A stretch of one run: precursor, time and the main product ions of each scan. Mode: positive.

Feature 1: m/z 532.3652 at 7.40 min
STRONG, above 15% of base peak: m/z 532.367; 201.067
WEAK, below 15%: m/z 218.034; 518.379; 467.203; 530.346; 157.041; 482.736; 512.230; 513.260; 530.397; 161.094; 175.080; 292.224; 494.347; 499.292; 259.101; 495.265; 167.070; 172.092; 450.205; 518.332; 137.131; 193.120; 247.206; 517.384; 192.079; 255.092

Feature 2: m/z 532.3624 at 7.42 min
STRONG, above 15% of base peak: m/z 532.369; 201.066; 529.328
WEAK, below 15%: m/z 213.124; 360.229; 184.074; 176.990; 194.992; 491.188; 229.043; 265.138; 530.043; 371.122; 454.293; 492.247; 529.834; 530.209; 95.086; 413.337; 530.389; 331.217; 135.123; 155.106; 217.093; 243.096; 403.064; 116.881; 314.108

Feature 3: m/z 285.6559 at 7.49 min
STRONG, above 15% of base peak: m/z 136.933; 104.110; 277.149; 163.016; 228.978; 189.091; 265.133; 152.039; 124.997; 216.979; 257.247; 97.066; 93.070; 118.923; 222.086; 279.813; 227.017; 266.281; 171.024; 172.952; 226.013; 246.143; 270.200; 225.259; 135.105

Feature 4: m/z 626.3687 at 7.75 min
STRONG, above 15% of base peak: m/z 626.370; 286.067; 534.318; 292.294
WEAK, below 15%: m/z 461.782; 606.227; 608.351; 162.115; 624.288; 293.299; 623.024; 155.008; 531.238; 624.401; 169.087; 542.380; 142.016; 245.136; 264.116; 453.246; 403.313; 457.773; 623.414; 166.985; 351.140; 623.637; 136.934; 234.214

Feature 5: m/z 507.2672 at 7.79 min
STRONG, above 15% of base peak: m/z 507.270; 195.003; 313.271; 184.071
WEAK, below 15%: m/z 504.349; 505.329; 83.087; 314.273; 430.297; 305.112; 487.287; 161.099; 176.989; 321.119; 438.145; 489.254; 328.200; 195.999; 504.239; 290.161; 445.314; 211.205; 353.259; 415.214; 250.189; 99.078; 106.046; 221.082

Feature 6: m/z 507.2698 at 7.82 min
STRONG, above 15% of base peak: m/z 507.272; 313.271; 176.989; 195.003
WEAK, below 15%: m/z 505.320; 314.282; 184.075; 337.272; 126.024; 242.156; 487.685; 356.082; 124.002; 170.089; 329.216; 424.298; 209.067; 241.147; 353.263; 443.174; 492.278; 135.113; 365.298; 104.108; 133.106; 153.065; 161.130; 207.169

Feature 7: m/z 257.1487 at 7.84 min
STRONG, above 15% of base peak: m/z 257.150
WEAK, below 15%: m/z 126.034; 202.971; 239.148; 201.117; 238.149; 191.039; 172.952; 154.941; 137.133; 223.046; 130.999; 136.932

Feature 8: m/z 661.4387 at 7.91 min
STRONG, above 15% of base peak: m/z 229.154; 661.440
WEAK, below 15%: m/z 339.287; 230.158; 389.180

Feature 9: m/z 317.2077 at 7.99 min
STRONG, above 15% of base peak: m/z 317.206
WEAK, below 15%: m/z 305.169; 123.078; 149.017; 304.764; 302.212; 287.325; 263.052; 196.027; 274.169; 136.925; 257.101; 275.124; 289.152; 143.993; 165.160; 260.094; 294.157; 297.697; 301.210; 245.000; 287.061

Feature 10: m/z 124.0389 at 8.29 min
STRONG, above 15% of base peak: m/z 124.038; 124.084; 123.090
WEAK, below 15%: m/z 123.047

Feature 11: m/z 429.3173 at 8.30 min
STRONG, above 15% of base peak: m/z 324.324; 429.317; 427.391; 325.328; 149.095
WEAK, below 15%: m/z 326.331; 85.030; 115.039; 403.803; 196.932; 411.345; 427.280; 154.935; 95.088; 130.078; 179.066; 391.303; 307.137; 346.281; 376.239

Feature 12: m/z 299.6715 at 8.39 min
STRONG, above 15% of base peak: m/z 299.672; 149.009; 291.174; 111.118; 172.950; 279.149; 287.162; 75.044; 261.191; 160.125; 198.973; 265.234; 81.070; 216.071; 99.117; 118.920; 234.990; 79.057; 109.099; 154.940; 184.075; 280.244; 85.102; 143.008; 177.067; 228.979; 120.937; 131.002

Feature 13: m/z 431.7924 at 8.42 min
STRONG, above 15% of base peak: m/z 431.797; 357.231; 166.051; 429.315; 321.209; 366.298; 184.072; 339.215; 134.028; 149.094
WEAK, below 15%: m/z 137.135; 325.146; 150.061; 82.947; 358.234; 141.027; 185.062; 240.000; 267.145; 305.208; 311.161; 338.200; 198.967; 277.218; 321.656; 341.150; 358.170; 159.087

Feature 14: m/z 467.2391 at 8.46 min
STRONG, above 15% of base peak: m/z 467.242
WEAK, below 15%: m/z 447.339; 395.252; 140.086; 229.047; 304.095; 464.306; 106.065; 293.304; 406.705; 291.076; 297.274; 145.095; 357.228; 315.124; 465.234; 96.088; 185.094; 339.280; 430.362; 155.012; 184.075; 391.332; 198.054; 305.015; 147.122; 240.102; 401.170

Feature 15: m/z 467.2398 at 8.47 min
STRONG, above 15% of base peak: m/z 467.238; 155.011
WEAK, below 15%: m/z 149.095; 447.350; 340.209; 395.246; 334.189; 448.328; 173.020; 464.303; 215.142; 225.153; 424.250; 327.322; 163.145; 452.681; 217.155; 229.033; 123.114; 190.126; 253.972; 446.379; 157.156; 159.119; 111.044; 177.054; 328.678; 87.042

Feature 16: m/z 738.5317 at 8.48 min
STRONG, above 15% of base peak: m/z 480.279; 498.285; 126.020; 481.276; 356.262
WEAK, below 15%: m/z 462.264; 536.232; 736.469; 355.276; 159.113; 480.228; 313.270; 338.260; 499.301; 337.183; 133.106; 419.337; 315.193; 122.861; 149.138; 319.237; 119.084; 135.083; 588.589; 186.103; 425.667; 482.271; 455.278

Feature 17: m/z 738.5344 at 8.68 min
STRONG, above 15% of base peak: m/z 480.278; 126.022; 498.288; 355.264; 337.248; 462.267
WEAK, below 15%: m/z 338.257; 481.274; 260.150; 498.243; 697.367; 184.078; 319.240; 81.071; 161.130; 349.155; 356.128; 217.130; 299.079; 640.301; 179.032; 204.089; 732.970; 215.139; 499.288; 584.291; 108.009; 195.116

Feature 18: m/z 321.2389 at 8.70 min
STRONG, above 15% of base peak: m/z 321.237; 319.220; 303.175; 268.139
WEAK, below 15%: m/z 263.913; 125.040; 289.835; 279.159; 296.174; 97.100; 293.151; 84.959; 243.116; 281.139; 161.029; 134.009; 165.159; 175.144; 251.191; 189.006; 299.116; 261.259; 311.027; 193.991; 306.275; 294.878; 191.144; 240.909

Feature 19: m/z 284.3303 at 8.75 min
STRONG, above 15% of base peak: m/z 284.332
WEAK, below 15%: m/z 191.066; 239.960; 177.055; 223.102; 271.172; 81.069; 242.236; 113.134; 229.222; 147.116; 245.135; 123.116; 173.955; 219.182; 143.106; 217.951; 174.962; 248.992

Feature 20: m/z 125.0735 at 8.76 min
STRONG, above 15% of base peak: m/z 125.071; 84.960; 84.053; 96.046; 107.063

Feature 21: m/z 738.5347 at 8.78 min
STRONG, above 15% of base peak: m/z 480.277; 462.266; 498.288; 126.021; 355.260; 481.281; 337.249
WEAK, below 15%: m/z 536.240; 338.248; 516.253; 463.272; 451.264; 501.381; 618.767; 435.253; 735.450; 135.078; 735.371; 269.245; 480.158; 361.126; 526.256; 736.478; 184.068; 227.143; 252.113; 308.329; 499.291

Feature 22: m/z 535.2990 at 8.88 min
STRONG, above 15% of base peak: m/z 535.302
WEAK, below 15%: m/z 195.003; 341.303; 533.376; 176.992; 461.288; 184.072; 251.024; 342.305; 365.149; 429.233; 152.156; 346.695; 533.439; 115.941; 501.007; 173.131; 408.049; 483.220; 527.352; 131.087; 532.353; 197.011; 213.095; 353.129; 530.355; 161.130; 513.177

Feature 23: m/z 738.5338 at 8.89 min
STRONG, above 15% of base peak: m/z 480.280; 498.284; 462.265; 355.258; 481.278; 126.022; 482.271
WEAK, below 15%: m/z 735.397; 209.132; 735.570; 480.227; 464.270; 561.383; 255.187; 721.414; 563.528; 705.270; 538.006; 199.147; 211.150; 499.293; 610.422; 493.165; 93.067; 177.063; 339.257; 337.252; 505.374

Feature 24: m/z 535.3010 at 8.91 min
STRONG, above 15% of base peak: m/z 535.299; 194.999; 341.296
WEAK, below 15%: m/z 104.110; 517.295; 532.370; 159.119; 343.316; 491.702; 471.278; 184.069; 176.989; 193.120; 481.774; 134.967; 525.343; 138.055; 427.707; 488.737; 155.079; 367.317; 523.786; 459.275; 208.127; 227.169; 533.348; 86.097; 211.073

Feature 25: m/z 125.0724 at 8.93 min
STRONG, above 15% of base peak: m/z 125.075; 84.961; 102.972; 80.049

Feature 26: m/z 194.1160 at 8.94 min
STRONG, above 15% of base peak: m/z 194.119; 135.042
WEAK, below 15%: m/z 165.983; 157.010; 124.006; 122.061; 159.003; 176.121; 130.998; 138.067

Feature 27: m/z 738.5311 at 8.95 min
STRONG, above 15% of base peak: m/z 480.275; 498.285; 481.282; 355.260; 462.265; 126.023; 463.259
WEAK, below 15%: m/z 499.291; 197.135; 180.100; 337.251; 338.254; 159.115; 500.289; 241.164; 536.231; 147.117; 356.263; 352.162; 234.081; 264.737; 183.114; 567.549; 320.235; 199.123; 211.152; 227.136; 301.220

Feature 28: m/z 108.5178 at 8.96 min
STRONG, above 15% of base peak: m/z 96.009; 87.005; 97.008; 86.007; 95.030

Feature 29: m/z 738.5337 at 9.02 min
STRONG, above 15% of base peak: m/z 480.277; 498.288; 462.270; 126.020; 463.266; 481.276; 499.289; 161.138
WEAK, below 15%: m/z 355.258; 337.253; 338.261; 199.149; 299.162; 211.148; 598.347; 362.304; 464.263; 496.786; 607.401; 127.026; 156.075; 202.171; 659.952; 437.298; 482.265; 489.336; 536.249; 158.030

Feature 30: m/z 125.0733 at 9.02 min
STRONG, above 15% of base peak: m/z 125.072; 84.959; 78.035; 83.063; 115.965; 102.947; 101.948

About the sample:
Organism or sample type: Mus musculus
Instrument: maXis
Preparation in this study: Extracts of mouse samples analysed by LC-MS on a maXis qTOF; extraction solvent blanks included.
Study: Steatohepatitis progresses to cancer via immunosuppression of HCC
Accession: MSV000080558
